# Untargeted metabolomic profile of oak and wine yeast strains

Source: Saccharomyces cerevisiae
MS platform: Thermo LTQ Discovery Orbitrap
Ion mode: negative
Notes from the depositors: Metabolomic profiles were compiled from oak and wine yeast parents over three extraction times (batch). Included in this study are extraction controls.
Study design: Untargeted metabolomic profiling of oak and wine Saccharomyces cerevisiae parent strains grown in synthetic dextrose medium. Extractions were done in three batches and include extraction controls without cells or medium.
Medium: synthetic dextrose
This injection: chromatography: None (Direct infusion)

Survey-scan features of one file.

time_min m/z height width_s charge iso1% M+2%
0.14 321.064 1.7e5 9 - - -
0.14 336.860 1.5e5 5 - - -
0.14 71.014 1.5e5 9 - - -
0.14 132.997 1.4e5 6 - - -
0.14 297.244 1.0e5 7 - - -
0.14 115.041 9.7e4 10 - - -
0.14 116.072 8.6e4 5 - - -
0.14 269.249 8.5e4 5 - - -
0.14 392.089 8.4e4 6 - - -
0.14 276.112 6.9e4 6 - - -
0.14 426.027 6.7e4 6 - - -
0.14 173.010 5.1e4 6 - - -
0.14 472.782 4.2e4 3 - - -
0.14 299.202 4.0e4 4 - - -
0.14 224.948 3.7e4 10 - - -
0.14 326.981 3.7e4 4 - - -
0.14 145.032 3.6e4 9 - - -
0.14 218.914 3.4e4 3 - - -
0.14 195.898 3.0e4 6 - - -
0.14 132.086 2.6e4 7 - - -
0.14 66.085 2.3e4 4 - - -
0.14 96.961 1.2e7 4 - - -
0.14 283.265 3.3e6 9 1 17 2
0.14 281.249 2.8e6 7 1 18 -
0.14 216.910 2.0e6 5 - - -
0.14 79.958 1.3e6 6 - - -
0.14 232.884 1.1e6 5 - - -
0.14 111.009 6.6e5 7 - - -
0.14 379.070 5.1e5 7 1 16 -
0.14 194.937 4.9e5 5 - - -
0.14 393.085 2.9e5 7 1 19 -
0.14 113.025 2.4e5 11 - - -
0.14 101.025 2.4e5 12 - - -
0.14 352.834 1.9e5 5 - - -
0.14 125.025 1.8e5 9 - - -
0.14 378.073 1.2e5 6 - - -
0.14 87.009 9.7e4 9 - - -
0.14 117.037 9.3e4 8 - - -
0.14 118.051 9.2e4 13 - - -
0.14 374.816 8.0e4 5 - - -
0.14 363.111 7.6e4 8 - - -
0.14 114.057 6.9e4 5 - - -
0.14 118.981 6.4e4 11 - - -
0.14 187.025 6.2e4 6 - - -
0.14 266.152 6.2e4 5 - - -
0.14 269.213 5.6e4 5 - - -
0.14 300.263 5.4e4 8 - - -
0.14 81.954 5.1e4 4 - - -
0.14 266.959 5.0e4 4 - - -
0.14 275.018 4.3e4 6 - - -
0.14 241.012 4.1e4 8 - - -
0.14 282.954 4.0e4 4 - - -
0.14 284.013 3.4e4 4 - - -
0.15 325.185 2.6e5 8 1 21 -
0.15 254.221 2.0e5 7 - - -
0.15 143.047 1.4e5 9 - - -
0.15 85.030 1.1e5 6 - - -
0.15 98.965 8.3e4 7 - - -
0.15 368.809 6.8e4 5 - - -
0.15 390.790 6.7e4 5 - - -
0.15 129.093 3.2e4 12 - - -
0.16 128.036 4.0e5 10 - - -
0.16 78.959 4.0e5 7 - - -
0.16 259.023 3.3e5 9 - - -
0.16 272.056 2.3e5 7 - - -
0.16 168.991 1.7e5 9 - - -
0.16 88.041 1.2e5 9 - - -
0.16 171.007 7.8e4 6 - - -
0.16 97.960 7.7e4 6 - - -
0.16 129.020 7.2e4 8 - - -
0.16 234.879 6.7e4 7 - - -
0.16 138.981 5.6e4 8 - - -
0.16 205.160 4.1e4 4 - - -
0.16 254.079 4.0e4 8 - - -
0.16 156.928 3.9e4 5 - - -
0.16 95.014 3.7e4 8 - - -
0.16 121.030 3.3e4 5 - - -
0.16 148.991 3.2e4 3 - - -
0.16 254.904 2.5e4 5 - - -
0.17 306.077 5.6e5 9 - - -
0.17 277.024 3.8e5 4 - - -
0.17 232.893 1.6e5 8 - - -
0.17 272.089 1.3e5 9 - - -
0.17 254.866 9.6e4 9 - - -
0.17 281.970 6.9e4 8 - - -
0.17 333.056 5.2e4 16 - - -
0.17 234.884 3.4e4 4 - - -
0.18 335.079 7.3e4 5 - - -
0.18 238.985 4.3e4 7 - - -
0.19 277.034 1.6e5 10 - - -
0.19 434.930 6.0e4 10 - - -
0.19 132.031 5.4e5 5 - - -
0.19 270.840 5.7e4 5 - - -
0.19 194.947 4.3e4 8 - - -
0.19 265.021 4.3e4 5 - - -
0.19 206.938 3.6e4 9 - - -
0.20 146.046 1.9e6 10 1 5 -
0.20 326.110 1.0e5 5 - - -
0.20 247.064 9.0e4 5 - - -
0.20 314.980 8.1e4 7 - - -
0.20 280.986 6.3e4 6 - - -
0.20 266.005 6.1e4 9 - - -
0.20 188.057 6.0e4 10 - - -
0.20 115.004 5.4e4 9 - - -
0.20 173.094 5.0e4 11 - - -
0.20 277.074 3.8e4 3 - - -
0.21 145.062 1.3e6 11 1 5 -
0.21 367.106 1.2e6 4 1 15 -
0.21 131.083 4.3e5 12 - - -
0.21 366.109 2.8e5 4 - - -
0.21 174.089 2.8e5 11 - - -
0.21 184.002 2.3e5 8 - - -
0.21 325.126 2.3e5 4 - - -
0.21 303.952 1.3e5 5 - - -
0.21 134.917 9.5e4 12 - - -
0.21 344.033 8.9e4 9 - - -
0.21 307.085 8.4e4 4 - - -
0.21 302.967 7.1e4 4 - - -
0.21 187.042 6.7e4 5 - - -
0.21 325.934 6.0e4 5 - - -
0.21 319.925 5.8e4 7 - - -
0.21 196.071 5.8e4 6 - - -
0.21 276.848 5.5e4 7 - - -
0.21 354.153 5.3e4 5 - - -
0.21 383.115 5.2e4 11 - - -
0.21 341.907 4.8e4 4 - - -
0.21 113.061 3.7e4 6 - - -
0.22 179.057 4.5e5 8 - - -
0.22 359.120 1.4e5 7 - - -
0.22 154.063 1.3e5 5 - - -
0.22 108.997 1.2e5 7 - - -
0.22 167.044 9.3e4 11 - - -
0.22 104.036 6.0e4 10 - - -
0.22 280.995 4.5e4 8 - - -
0.22 216.125 3.6e4 4 - - -
0.23 169.987 2.9e4 6 - - -
0.23 153.018 4.3e4 6 - - -
0.23 571.767 2.6e4 5 - - -
0.24 119.036 7.1e4 14 - - -
0.24 283.030 6.6e4 6 - - -
0.24 59.050 5.6e4 4 - - -
0.24 228.919 3.8e4 6 - - -
0.24 180.060 3.3e4 6 - - -
0.25 161.046 1.0e5 13 - - -
0.26 183.018 7.1e4 9 - - -
0.26 288.982 4.3e4 4 - - -
0.27 195.884 5.0e4 5 - - -
0.27 212.045 4.0e4 7 - - -
0.27 330.864 3.9e4 8 - - -
0.28 156.991 5.3e4 7 - - -
0.28 304.957 3.7e4 4 - - -
0.28 305.941 2.9e4 5 - - -
0.28 485.786 4.9e4 7 - - -
0.28 290.842 4.8e4 4 - - -
0.28 131.036 3.0e4 6 - - -
0.29 94.981 2.3e6 6 - - -
0.29 356.900 2.7e4 3 - - -
0.30 252.886 4.1e4 7 - - -
0.30 399.857 3.4e4 7 - - -
0.30 278.853 2.8e4 4 - - -
0.31 76.970 8.6e5 10 - - -
0.31 281.108 1.0e5 7 - - -
0.31 132.937 4.7e4 21 - - -
0.31 205.053 4.5e4 15 - - -
0.31 77.970 3.9e4 3 - - -
0.31 299.202 2.6e4 8 - - -
0.32 358.800 6.1e4 13 - - -
0.32 381.233 3.3e4 3 - - -
0.32 240.881 2.3e4 4 - - -
0.32 147.068 6.5e4 6 - - -
0.32 308.928 5.1e4 18 - - -
0.32 238.860 4.0e4 19 - - -
0.34 220.888 7.0e5 20 - - -
0.34 157.064 1.7e5 14 - - -
0.34 115.017 1.1e5 17 - - -
0.34 320.844 9.7e4 11 - - -
0.34 150.948 5.7e4 9 - - -
0.34 251.098 4.1e4 10 - - -
0.34 154.916 3.9e4 7 - - -
0.34 348.826 3.6e4 8 - - -
0.35 270.849 7.2e4 18 - - -
0.35 230.950 5.5e4 18 - - -
0.35 294.898 3.4e4 5 - - -
0.36 318.901 7.4e4 16 - - -
0.36 316.586 3.2e4 4 - - -
0.37 236.862 1.7e5 14 - - -
0.37 159.007 1.3e5 17 - - -
0.37 196.951 3.6e4 5 - - -
0.37 252.961 3.6e4 6 - - -
0.38 160.950 2.1e5 10 - - -
0.38 116.960 1.9e5 9 - - -
0.38 276.854 1.5e5 12 - - -
0.38 222.886 9.1e4 11 - - -
0.38 235.041 2.9e4 5 - - -
0.39 354.832 5.8e4 21 - - -
0.40 783.563 4.2e4 13 - - -
0.40 360.839 3.1e4 6 - - -
0.40 248.870 3.1e4 11 - - -
0.40 178.964 3.0e4 9 - - -
0.41 196.963 5.8e4 11 - - -
